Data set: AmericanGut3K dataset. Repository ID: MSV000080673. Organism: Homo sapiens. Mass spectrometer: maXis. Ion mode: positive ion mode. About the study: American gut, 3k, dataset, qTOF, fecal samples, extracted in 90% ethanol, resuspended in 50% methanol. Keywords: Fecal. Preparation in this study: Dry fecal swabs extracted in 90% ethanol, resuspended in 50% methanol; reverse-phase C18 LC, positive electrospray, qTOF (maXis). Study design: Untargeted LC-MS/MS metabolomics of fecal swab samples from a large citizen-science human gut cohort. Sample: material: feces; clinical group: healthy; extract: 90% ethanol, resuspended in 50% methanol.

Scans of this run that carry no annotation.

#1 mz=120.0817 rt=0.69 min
mz | 120.083 | 115.005 | 96.995 | 102.926
abundance | 999 | 118 | 51 | 31

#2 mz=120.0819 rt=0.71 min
mz | 120.082 | 93.071 | 96.997 | 107.021 | 78.987
abundance | 999 | 133 | 85 | 73 | 50

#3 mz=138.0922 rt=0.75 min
mz | 138.092 | 127.041 | 88.028 | 114.974
abundance | 999 | 120 | 68 | 63

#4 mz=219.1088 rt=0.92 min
mz | 217.103 | 83.053 | 91.057 | 157.100 | 169.001 | 172.943 | 193.001
abundance | 999 | 796 | 666 | 518 | 425 | 407 | 388

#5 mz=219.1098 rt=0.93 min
mz | 217.105 | 175.036 | 165.004 | 172.958 | 186.932 | 212.956 | 124.075
abundance | 999 | 338 | 265 | 228 | 184 | 176 | 140

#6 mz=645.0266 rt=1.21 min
mz | 408.800 | 346.841 | 431.912 | 604.831 | 83.024 | 548.029 | 550.899 | 325.022 | 642.978 | 591.745 | 481.874 | 602.794
abundance | 999 | 881 | 852 | 764 | 734 | 734 | 734 | 587 | 587 | 500 | 470 | 470

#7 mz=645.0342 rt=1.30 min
mz | 394.156 | 568.056 | 354.960 | 556.315 | 468.387 | 524.861 | 564.941 | 490.808 | 423.855 | 627.691 | 444.788 | 639.159
abundance | 999 | 777 | 750 | 750 | 638 | 610 | 610 | 555 | 527 | 500 | 472 | 472

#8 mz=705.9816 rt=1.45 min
mz | 644.006 | 106.034 | 658.669 | 493.993 | 643.882 | 456.765 | 430.102 | 643.940 | 504.070 | 644.942 | 645.025 | 308.851 | 660.995 | 391.807 | 434.909 | 451.191 | 642.864 | 657.975
abundance | 999 | 101 | 91 | 86 | 76 | 74 | 68 | 68 | 61 | 61 | 61 | 56 | 56 | 53 | 53 | 53 | 53 | 53

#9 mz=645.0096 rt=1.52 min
mz | 645.013 | 511.963 | 622.769 | 268.919 | 506.282 | 521.801 | 524.759 | 381.025 | 458.823 | 588.939
abundance | 999 | 221 | 221 | 162 | 156 | 143 | 143 | 130 | 130 | 110

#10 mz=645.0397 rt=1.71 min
mz | 534.750 | 585.770 | 494.977 | 555.011 | 580.335 | 448.911 | 90.972 | 176.940 | 477.972 | 266.247 | 520.855 | 404.771 | 500.859 | 544.866 | 518.804
abundance | 999 | 999 | 735 | 735 | 735 | 705 | 676 | 676 | 676 | 646 | 646 | 617 | 529 | 500 | 470

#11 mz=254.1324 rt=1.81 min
mz | 239.150 | 133.088 | 207.125 | 89.058 | 103.037 | 119.072 | 177.108 | 195.127 | 208.127 | 121.085 | 134.093 | 151.096 | 254.136 | 107.087 | 104.042 | 213.918 | 231.941 | 122.087
abundance | 999 | 501 | 386 | 349 | 217 | 204 | 194 | 124 | 114 | 105 | 95 | 87 | 78 | 70 | 66 | 66 | 62 | 58

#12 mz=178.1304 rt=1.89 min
mz | 119.049 | 91.055 | 150.023 | 126.963 | 136.930
abundance | 999 | 409 | 298 | 215 | 180

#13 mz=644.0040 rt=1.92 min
mz | 644.011 | 243.815 | 309.982 | 602.028 | 250.931 | 393.837 | 563.478 | 583.140 | 603.011 | 363.116 | 548.891 | 292.051 | 575.585 | 115.037 | 554.221 | 625.575 | 538.824 | 564.923
abundance | 999 | 152 | 116 | 113 | 97 | 94 | 94 | 94 | 94 | 91 | 81 | 78 | 78 | 74 | 74 | 74 | 71 | 71

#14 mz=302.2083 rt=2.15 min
mz | 283.175 | 133.087 | 89.061 | 284.180 | 177.114 | 285.184 | 195.120 | 239.153 | 300.203 | 221.140 | 283.124
abundance | 999 | 331 | 330 | 199 | 193 | 38 | 33 | 32 | 30 | 22 | 21

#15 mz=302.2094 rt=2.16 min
mz | 283.176 | 89.061 | 133.086 | 284.179 | 177.114 | 90.064 | 178.116 | 285.181 | 151.098 | 195.121 | 196.127 | 134.089 | 179.064
abundance | 999 | 428 | 374 | 311 | 215 | 56 | 56 | 55 | 38 | 27 | 25 | 24 | 24

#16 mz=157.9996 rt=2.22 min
mz | 125.001 | 76.930 | 98.065 | 123.081 | 134.986 | 152.999 | 106.994
abundance | 999 | 897 | 550 | 550 | 428 | 428 | 367

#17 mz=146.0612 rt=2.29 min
mz | 146.060 | 118.075 | 128.052 | 91.057 | 122.019 | 129.044
abundance | 999 | 110 | 106 | 63 | 54 | 37

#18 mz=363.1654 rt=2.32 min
mz | 363.165 | 319.139 | 319.732 | 215.088 | 230.962 | 267.092 | 347.164 | 93.067 | 221.028 | 278.967 | 321.131 | 338.917 | 331.042 | 213.171 | 224.080 | 248.928 | 357.238 | 236.737
abundance | 999 | 140 | 115 | 105 | 105 | 102 | 102 | 99 | 99 | 92 | 89 | 89 | 80 | 70 | 70 | 70 | 64 | 57

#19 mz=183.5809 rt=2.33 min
mz | 161.066 | 159.972 | 148.060 | 127.043 | 113.964 | 97.966 | 126.047 | 115.979 | 125.952 | 99.002 | 181.037
abundance | 999 | 403 | 344 | 172 | 156 | 145 | 129 | 124 | 102 | 97 | 91

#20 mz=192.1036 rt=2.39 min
mz | 192.103 | 150.090 | 167.975 | 141.045 | 146.061 | 139.983 | 149.093 | 132.988 | 183.018
abundance | 999 | 129 | 109 | 68 | 61 | 48 | 38 | 31 | 28

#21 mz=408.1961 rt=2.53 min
mz | 408.192 | 349.184 | 406.225 | 295.099 | 353.105 | 355.217 | 131.006 | 401.089 | 107.084 | 232.071 | 267.111 | 294.024 | 354.265 | 359.240 | 361.269 | 341.416 | 350.184 | 403.139
abundance | 999 | 523 | 130 | 111 | 108 | 93 | 87 | 77 | 74 | 74 | 74 | 71 | 71 | 71 | 71 | 59 | 56 | 53

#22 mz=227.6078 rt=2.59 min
mz | 205.094 | 183.076 | 163.031 | 161.063 | 189.042 | 207.053 | 206.043 | 181.038 | 126.043 | 184.081 | 113.036 | 164.025 | 196.090 | 209.188 | 205.169 | 174.078 | 147.036 | 224.992
abundance | 999 | 545 | 444 | 409 | 282 | 227 | 197 | 176 | 171 | 171 | 161 | 151 | 136 | 131 | 126 | 121 | 111 | 111

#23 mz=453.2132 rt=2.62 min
mz | 451.216 | 393.210 | 453.215 | 394.213
abundance | 999 | 129 | 51 | 24

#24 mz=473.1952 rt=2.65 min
mz | 473.197 | 177.120 | 209.078 | 366.993 | 159.045 | 392.873 | 97.066 | 337.828 | 407.175 | 412.052 | 418.485 | 331.178 | 447.883 | 251.108 | 414.778 | 190.081 | 323.869 | 195.062
abundance | 999 | 132 | 132 | 114 | 93 | 93 | 90 | 84 | 84 | 84 | 84 | 81 | 81 | 75 | 72 | 69 | 69 | 66

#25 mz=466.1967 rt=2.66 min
mz | 407.189 | 466.200 | 408.187 | 177.067 | 218.993 | 439.961 | 199.927 | 283.135 | 303.134 | 239.121 | 395.166 | 463.196 | 384.230 | 284.884 | 274.194 | 347.932 | 349.186 | 272.971
abundance | 999 | 816 | 508 | 230 | 213 | 195 | 189 | 183 | 183 | 160 | 160 | 160 | 154 | 148 | 136 | 136 | 130 | 124

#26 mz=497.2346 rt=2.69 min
mz | 497.239 | 495.243 | 438.218 | 453.941 | 189.038 | 205.135 | 121.103 | 141.978 | 479.857 | 222.859 | 256.029 | 376.867 | 305.022 | 338.918 | 490.081 | 464.254
abundance | 999 | 331 | 44 | 43 | 38 | 38 | 37 | 32 | 32 | 31 | 30 | 30 | 27 | 27 | 22 | 21

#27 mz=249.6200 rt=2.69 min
mz | 181.037 | 183.079 | 227.104 | 233.075 | 163.024 | 174.072 | 207.051 | 189.053 | 117.041 | 117.095 | 205.089 | 149.102 | 192.056 | 145.019 | 208.059 | 232.177 | 182.041 | 191.110
abundance | 999 | 844 | 623 | 557 | 434 | 401 | 385 | 360 | 336 | 270 | 270 | 246 | 237 | 229 | 205 | 180 | 172 | 147

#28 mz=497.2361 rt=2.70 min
mz | 495.242 | 497.241 | 437.232 | 459.982 | 495.135 | 494.243 | 295.043 | 186.927 | 404.108 | 300.941 | 393.063 | 243.121
abundance | 999 | 605 | 112 | 33 | 28 | 24 | 23 | 22 | 22 | 21 | 21 | 20

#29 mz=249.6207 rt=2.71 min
mz | 227.104 | 161.064 | 207.056 | 189.044 | 124.992 | 208.058 | 228.112 | 205.090 | 152.984 | 217.156 | 233.067 | 195.054 | 89.059 | 239.997 | 163.032 | 196.141
abundance | 999 | 640 | 593 | 492 | 429 | 328 | 265 | 250 | 234 | 195 | 195 | 187 | 180 | 180 | 172 | 164

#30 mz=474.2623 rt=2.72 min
mz | 459.281 | 89.061 | 133.087 | 177.113 | 460.286 | 103.040 | 221.139 | 415.253 | 371.224
abundance | 999 | 393 | 372 | 170 | 135 | 52 | 49 | 48 | 26

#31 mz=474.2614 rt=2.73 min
mz | 459.280 | 133.086 | 89.061 | 177.113 | 460.280 | 221.135 | 103.040 | 265.164 | 87.044 | 371.238 | 327.203 | 415.248 | 353.208 | 474.263 | 427.253
abundance | 999 | 397 | 354 | 149 | 138 | 102 | 80 | 52 | 41 | 33 | 32 | 30 | 28 | 23 | 22

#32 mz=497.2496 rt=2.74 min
mz | 495.242 | 437.234 | 438.241
abundance | 999 | 124 | 21

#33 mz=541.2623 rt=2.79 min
mz | 541.257 | 539.267 | 481.261 | 379.771 | 477.100 | 526.220 | 388.930 | 453.526 | 499.014 | 288.078 | 233.063 | 466.898 | 497.233 | 539.180 | 444.169 | 120.026 | 190.075 | 358.109
abundance | 999 | 885 | 154 | 70 | 65 | 55 | 54 | 54 | 54 | 51 | 49 | 49 | 49 | 48 | 44 | 43 | 43 | 43

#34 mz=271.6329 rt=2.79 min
mz | 249.120 | 227.105 | 145.021 | 233.073 | 207.053 | 161.067 | 251.084 | 196.088 | 189.046 | 205.044 | 240.121 | 148.034 | 204.081 | 218.105 | 225.060 | 148.058 | 162.992 | 156.012
abundance | 999 | 647 | 513 | 476 | 450 | 388 | 373 | 295 | 254 | 212 | 191 | 176 | 171 | 171 | 171 | 166 | 160 | 155

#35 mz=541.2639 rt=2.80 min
mz | 539.268 | 541.262 | 481.260 | 539.182 | 482.268
abundance | 999 | 127 | 70 | 28 | 23

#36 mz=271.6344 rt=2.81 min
mz | 145.018 | 249.117 | 161.065 | 233.069 | 139.053 | 253.129 | 205.095 | 183.087 | 218.095 | 208.053 | 245.053 | 98.978 | 196.089 | 259.959 | 243.196 | 181.037 | 205.044 | 259.099
abundance | 999 | 913 | 797 | 644 | 634 | 490 | 413 | 356 | 346 | 317 | 317 | 308 | 308 | 308 | 298 | 288 | 288 | 279

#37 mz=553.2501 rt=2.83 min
mz | 553.248 | 495.241 | 89.061 | 133.085 | 131.074 | 545.799 | 496.235 | 550.344 | 254.854 | 395.977 | 343.131 | 550.311 | 177.067 | 364.429 | 493.134 | 339.204 | 336.945 | 349.218
abundance | 999 | 318 | 193 | 120 | 91 | 84 | 78 | 77 | 68 | 66 | 62 | 62 | 61 | 61 | 61 | 57 | 54 | 54

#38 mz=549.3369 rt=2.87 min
mz | 547.335 | 133.087 | 89.060 | 177.113 | 309.192 | 549.342 | 221.140 | 87.045 | 459.279 | 265.171 | 175.096 | 178.115 | 222.146 | 90.066 | 503.299 | 283.174 | 529.327 | 371.230
abundance | 999 | 781 | 562 | 480 | 94 | 94 | 92 | 69 | 54 | 53 | 48 | 46 | 41 | 36 | 36 | 34 | 33 | 32

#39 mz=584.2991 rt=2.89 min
mz | 584.296 | 525.288 | 526.291 | 457.867 | 303.003 | 436.726 | 475.949 | 581.942 | 113.092 | 129.054 | 231.038 | 145.043 | 237.001 | 564.276 | 565.014 | 516.535 | 301.078 | 581.357
abundance | 999 | 444 | 77 | 49 | 39 | 38 | 37 | 37 | 35 | 35 | 33 | 30 | 30 | 30 | 29 | 28 | 27 | 27

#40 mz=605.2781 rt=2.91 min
mz | 605.277 | 452.062 | 559.528 | 165.097 | 543.040 | 284.121 | 588.330 | 364.852 | 283.112 | 309.973 | 357.228 | 366.957 | 589.166 | 460.209 | 397.047 | 440.900 | 269.128 | 300.139
abundance | 999 | 112 | 94 | 91 | 86 | 76 | 76 | 74 | 68 | 66 | 61 | 61 | 61 | 58 | 56 | 56 | 53 | 53

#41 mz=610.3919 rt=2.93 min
mz | 608.385 | 591.360 | 133.087 | 89.061 | 592.365 | 177.113 | 610.391 | 593.359 | 87.045 | 221.141
abundance | 999 | 420 | 219 | 188 | 117 | 109 | 71 | 29 | 25 | 22

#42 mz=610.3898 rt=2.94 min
mz | 608.385 | 591.359 | 133.087 | 89.061 | 592.361 | 177.113 | 610.389 | 221.138 | 134.089
abundance | 999 | 413 | 244 | 211 | 109 | 74 | 69 | 28 | 22

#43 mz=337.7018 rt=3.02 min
mz | 89.061 | 133.086 | 177.112 | 188.103 | 315.159 | 144.077 | 329.188 | 233.070 | 145.017 | 174.078 | 107.072 | 331.172 | 283.176 | 240.120 | 196.097 | 278.116 | 251.083 | 90.063
abundance | 999 | 559 | 520 | 479 | 437 | 316 | 274 | 232 | 212 | 208 | 205 | 187 | 180 | 167 | 146 | 139 | 135 | 128

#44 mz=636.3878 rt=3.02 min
mz | 133.087 | 89.060 | 177.111 | 636.387 | 221.136 | 591.373 | 90.063 | 353.216 | 327.191 | 459.279 | 178.116 | 175.095 | 134.091 | 265.178 | 131.051 | 575.117 | 485.289 | 565.168
abundance | 999 | 657 | 589 | 576 | 168 | 132 | 98 | 82 | 76 | 74 | 70 | 66 | 61 | 60 | 52 | 52 | 51 | 50

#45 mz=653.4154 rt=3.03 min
mz | 653.416 | 635.386 | 89.061 | 133.087 | 636.390 | 177.114 | 87.045 | 637.391 | 134.092 | 221.140 | 353.219 | 175.096 | 131.070 | 327.211 | 397.243 | 441.265 | 650.361 | 178.114
abundance | 999 | 964 | 724 | 457 | 220 | 197 | 104 | 70 | 60 | 49 | 48 | 43 | 36 | 32 | 29 | 28 | 25 | 23

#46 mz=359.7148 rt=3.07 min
mz | 89.060 | 133.087 | 177.114 | 351.198 | 188.105 | 144.078 | 90.064 | 210.117 | 134.088 | 337.164 | 166.091 | 207.054 | 276.157 | 232.127 | 339.996 | 142.054 | 272.138 | 351.158
abundance | 999 | 568 | 359 | 306 | 283 | 205 | 190 | 132 | 109 | 108 | 90 | 85 | 73 | 70 | 70 | 66 | 65 | 60

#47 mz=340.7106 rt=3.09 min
mz | 89.061 | 133.087 | 155.099 | 80.054 | 221.139 | 102.070 | 283.174 | 175.093 | 177.115 | 146.089 | 87.048 | 168.108 | 111.076 | 296.180 | 259.129 | 124.084 | 212.129 | 295.966
abundance | 999 | 911 | 418 | 240 | 200 | 150 | 130 | 128 | 125 | 118 | 105 | 95 | 93 | 93 | 90 | 85 | 85 | 83

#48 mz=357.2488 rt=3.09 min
mz | 89.060 | 133.086 | 177.113 | 155.101 | 340.209 | 340.717 | 221.136 | 337.176 | 199.131 | 251.085 | 152.064 | 166.092 | 102.070 | 265.168 | 283.177 | 85.963 | 243.151 | 80.057
abundance | 999 | 627 | 540 | 464 | 396 | 323 | 220 | 195 | 176 | 166 | 152 | 149 | 144 | 141 | 125 | 117 | 114 | 111

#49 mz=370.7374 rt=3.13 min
mz | 89.060 | 177.112 | 133.088 | 102.067 | 155.099 | 362.224 | 265.165 | 221.139 | 199.127 | 134.088 | 111.075 | 188.109 | 80.055 | 164.103 | 146.094 | 340.211 | 369.190 | 133.066
abundance | 999 | 901 | 799 | 320 | 239 | 195 | 182 | 167 | 159 | 119 | 113 | 113 | 111 | 103 | 101 | 98 | 89 | 80

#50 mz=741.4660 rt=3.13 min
mz | 723.441 | 89.060 | 741.465 | 133.087 | 724.435 | 177.111 | 90.064 | 221.140 | 723.372 | 309.195 | 87.047 | 547.323 | 175.095 | 219.121 | 725.441 | 347.240 | 80.059 | 397.190
abundance | 999 | 964 | 858 | 710 | 177 | 129 | 104 | 98 | 92 | 90 | 85 | 83 | 81 | 81 | 81 | 79 | 75 | 75

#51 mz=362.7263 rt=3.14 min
mz | 133.088 | 89.061 | 177.114 | 146.093 | 199.126 | 124.080 | 111.073 | 283.181 | 117.092 | 222.136 | 199.038 | 102.070 | 155.099 | 361.145 | 90.065 | 195.129 | 265.161 | 87.045
abundance | 999 | 895 | 412 | 147 | 121 | 111 | 96 | 89 | 64 | 60 | 55 | 51 | 49 | 49 | 47 | 47 | 45 | 43

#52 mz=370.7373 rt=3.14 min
mz | 133.085 | 89.061 | 177.112 | 155.101 | 362.226 | 199.124 | 243.152 | 362.727 | 155.080 | 102.070 | 124.080 | 221.153 | 134.088 | 318.193 | 353.813 | 168.109 | 80.057 | 274.912
abundance | 999 | 730 | 530 | 328 | 255 | 197 | 184 | 143 | 90 | 77 | 77 | 73 | 70 | 62 | 60 | 59 | 55 | 55

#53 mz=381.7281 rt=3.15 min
mz | 133.087 | 177.113 | 89.061 | 362.723 | 144.078 | 188.105 | 373.209 | 254.144 | 221.142 | 166.089 | 134.092 | 196.096 | 124.081 | 318.693 | 370.747 | 373.715 | 320.189 | 80.054
abundance | 999 | 477 | 431 | 321 | 298 | 296 | 294 | 205 | 195 | 183 | 146 | 110 | 108 | 104 | 85 | 85 | 83 | 73

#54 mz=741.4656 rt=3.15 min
mz | 741.469 | 133.084 | 723.437 | 89.061 | 724.444 | 134.086 | 177.111 | 353.218 | 613.930 | 397.254 | 265.161 | 97.071 | 87.042 | 561.367 | 569.093 | 622.630 | 563.965 | 283.194
abundance | 999 | 877 | 762 | 577 | 376 | 234 | 229 | 140 | 140 | 132 | 122 | 109 | 99 | 92 | 92 | 86 | 84 | 79

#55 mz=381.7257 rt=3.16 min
mz | 89.061 | 177.115 | 133.087 | 166.091 | 373.213 | 144.079 | 87.044 | 188.100 | 283.181 | 360.059 | 155.105 | 214.147 | 177.044 | 131.076 | 221.131 | 173.083 | 228.062 | 359.189
abundance | 999 | 504 | 489 | 302 | 211 | 208 | 202 | 202 | 192 | 151 | 148 | 142 | 123 | 117 | 117 | 113 | 107 | 107

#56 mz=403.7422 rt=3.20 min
mz | 133.085 | 89.060 | 384.236 | 177.113 | 166.093 | 188.103 | 373.723 | 395.729 | 183.085 | 395.230 | 265.166 | 287.157 | 254.142 | 207.058 | 103.081 | 178.118 | 107.072 | 342.926
abundance | 999 | 845 | 653 | 493 | 439 | 283 | 229 | 178 | 156 | 153 | 138 | 135 | 132 | 129 | 123 | 123 | 105 | 105

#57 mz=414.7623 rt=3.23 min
mz | 89.061 | 177.113 | 133.086 | 406.257 | 199.125 | 221.140 | 406.727 | 370.913 | 102.068 | 296.181 | 291.841 | 384.243 | 230.154 | 331.212 | 381.191 | 188.103 | 315.139 | 413.197
abundance | 999 | 753 | 684 | 212 | 185 | 157 | 138 | 132 | 124 | 108 | 105 | 102 | 99 | 99 | 97 | 94 | 94 | 94

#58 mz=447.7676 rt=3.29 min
mz | 89.061 | 221.137 | 133.086 | 439.249 | 177.115 | 436.775 | 439.747 | 102.068 | 254.142 | 243.149 | 210.117 | 199.126 | 144.077 | 107.073 | 134.091 | 265.165 | 166.091 | 437.767
abundance | 999 | 915 | 850 | 706 | 617 | 547 | 332 | 306 | 293 | 272 | 267 | 225 | 222 | 207 | 207 | 175 | 173 | 167

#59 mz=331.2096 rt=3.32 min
mz | 331.209 | 329.191 | 81.073 | 329.665 | 149.018 | 247.087 | 121.066 | 123.105 | 252.978 | 214.909 | 135.011 | 272.996 | 217.063 | 329.096 | 195.087 | 307.217 | 328.962 | 196.100
abundance | 999 | 108 | 30 | 20 | 19 | 19 | 18 | 18 | 18 | 18 | 17 | 17 | 16 | 16 | 15 | 15 | 15 | 15

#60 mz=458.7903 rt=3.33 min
mz | 133.087 | 89.060 | 177.113 | 221.140 | 199.124 | 458.794 | 80.056 | 155.101 | 102.068 | 283.176 | 230.137 | 178.115 | 450.285 | 345.236 | 155.082 | 265.164 | 456.669 | 195.123
abundance | 999 | 786 | 757 | 484 | 291 | 271 | 216 | 210 | 204 | 190 | 153 | 147 | 147 | 138 | 135 | 127 | 115 | 107

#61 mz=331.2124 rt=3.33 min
mz | 331.209 | 329.195 | 285.139 | 315.175 | 117.074 | 229.087 | 271.035 | 262.189 | 261.061 | 294.171 | 297.136 | 237.908 | 291.006 | 329.682 | 136.921 | 197.167 | 303.108 | 323.688
abundance | 999 | 124 | 41 | 38 | 37 | 37 | 35 | 34 | 33 | 33 | 32 | 29 | 24 | 24 | 23 | 23 | 23 | 21

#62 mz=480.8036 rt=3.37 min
mz | 133.087 | 177.111 | 89.060 | 199.129 | 188.108 | 265.168 | 166.091 | 221.137 | 155.099 | 479.260 | 88.048 | 134.088 | 80.055 | 146.097 | 252.165 | 441.267 | 219.120 | 319.362
abundance | 999 | 399 | 386 | 206 | 177 | 161 | 148 | 138 | 133 | 133 | 104 | 102 | 100 | 92 | 92 | 90 | 87 | 80

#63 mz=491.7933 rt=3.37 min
mz | 89.060 | 133.089 | 177.112 | 221.142 | 232.130 | 483.276 | 472.794 | 210.120 | 134.090 | 483.780 | 166.091 | 472.286 | 144.076 | 480.809 | 276.158 | 481.808 | 342.695 | 491.796
abundance | 999 | 892 | 517 | 482 | 458 | 427 | 386 | 376 | 331 | 296 | 293 | 276 | 255 | 248 | 207 | 190 | 183 | 183

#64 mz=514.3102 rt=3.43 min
mz | 177.111 | 133.084 | 505.301 | 503.313 | 188.106 | 117.092 | 89.058 | 199.131 | 503.818 | 103.040 | 362.784 | 295.702 | 265.175 | 214.127 | 210.114 | 223.084 | 233.073 | 377.088
abundance | 999 | 975 | 731 | 548 | 530 | 426 | 396 | 390 | 360 | 311 | 299 | 268 | 262 | 256 | 225 | 225 | 225 | 225

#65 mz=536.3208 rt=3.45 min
mz | 527.303 | 89.061 | 133.087 | 199.127 | 524.825 | 134.088 | 177.116 | 533.346 | 221.140 | 525.832 | 527.793 | 418.701 | 438.674 | 188.103 | 124.080 | 536.324 | 199.096 | 527.838
abundance | 999 | 991 | 974 | 493 | 443 | 375 | 375 | 320 | 295 | 278 | 257 | 249 | 240 | 228 | 223 | 223 | 211 | 202

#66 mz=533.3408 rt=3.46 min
mz | 89.061 | 524.830 | 133.087 | 525.325 | 516.321 | 87.046 | 177.113 | 210.121 | 221.137 | 527.312 | 122.067 | 199.126 | 533.339 | 266.171 | 265.170 | 298.173 | 526.326 | 445.797
abundance | 999 | 822 | 749 | 280 | 261 | 248 | 237 | 232 | 229 | 216 | 203 | 192 | 169 | 145 | 142 | 134 | 129 | 116

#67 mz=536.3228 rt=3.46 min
mz | 133.087 | 89.059 | 188.103 | 177.112 | 527.304 | 155.105 | 239.151 | 534.324 | 215.148 | 257.947 | 257.129 | 525.873 | 524.823 | 276.145 | 480.491 | 536.324 | 321.033 | 102.067
abundance | 999 | 644 | 240 | 227 | 209 | 144 | 142 | 142 | 118 | 116 | 111 | 108 | 106 | 103 | 100 | 98 | 95 | 88

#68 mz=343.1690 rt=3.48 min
mz | 343.169 | 319.066 | 269.124 | 133.091 | 297.021 | 319.164 | 341.127 | 130.073 | 286.170 | 137.063 | 152.891 | 177.008 | 206.125 | 251.022 | 187.068 | 315.169 | 325.208 | 303.099
abundance | 999 | 142 | 139 | 101 | 96 | 96 | 81 | 78 | 78 | 75 | 70 | 70 | 61 | 61 | 58 | 55 | 49 | 46

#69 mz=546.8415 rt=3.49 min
mz | 89.060 | 177.113 | 133.084 | 166.088 | 545.281 | 199.129 | 527.009 | 242.965 | 210.115 | 232.132 | 243.156 | 132.989 | 450.148 | 318.219 | 360.916 | 124.082 | 543.184 | 327.163
abundance | 999 | 409 | 380 | 317 | 219 | 166 | 157 | 139 | 130 | 130 | 127 | 125 | 125 | 122 | 113 | 104 | 104 | 101

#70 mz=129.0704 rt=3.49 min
mz | 129.070 | 128.067
abundance | 999 | 105

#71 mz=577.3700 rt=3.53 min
mz | 133.089 | 177.112 | 568.872 | 577.366 | 221.140 | 569.354 | 571.835 | 89.060 | 571.331 | 188.105 | 560.840 | 166.093 | 144.077 | 575.786 | 397.247 | 243.149 | 549.816 | 232.127
abundance | 999 | 603 | 600 | 586 | 546 | 371 | 323 | 241 | 238 | 232 | 221 | 212 | 198 | 192 | 178 | 167 | 164 | 161

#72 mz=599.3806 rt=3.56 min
mz | 599.381 | 133.086 | 590.869 | 177.114 | 89.061 | 593.340 | 591.863 | 591.354 | 320.192 | 593.842 | 221.134 | 582.360 | 87.046 | 188.106 | 122.068 | 254.146 | 591.406 | 265.163
abundance | 999 | 819 | 668 | 595 | 469 | 396 | 326 | 304 | 269 | 210 | 164 | 162 | 159 | 159 | 143 | 143 | 137 | 135

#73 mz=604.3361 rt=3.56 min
mz | 604.329 | 601.863 | 593.353 | 601.831 | 133.088 | 601.327 | 87.045 | 602.344 | 144.076 | 188.103 | 593.861 | 89.062 | 210.108 | 593.804 | 166.088 | 265.162 | 277.102 | 177.107
abundance | 999 | 388 | 376 | 301 | 256 | 221 | 198 | 195 | 184 | 181 | 172 | 166 | 141 | 123 | 115 | 115 | 112 | 109

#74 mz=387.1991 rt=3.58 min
mz | 387.204 | 310.219 | 349.949 | 273.108 | 384.860 | 327.167 | 293.013 | 273.079 | 385.209 | 117.962
abundance | 999 | 92 | 75 | 73 | 70 | 64 | 61 | 50 | 47 | 45
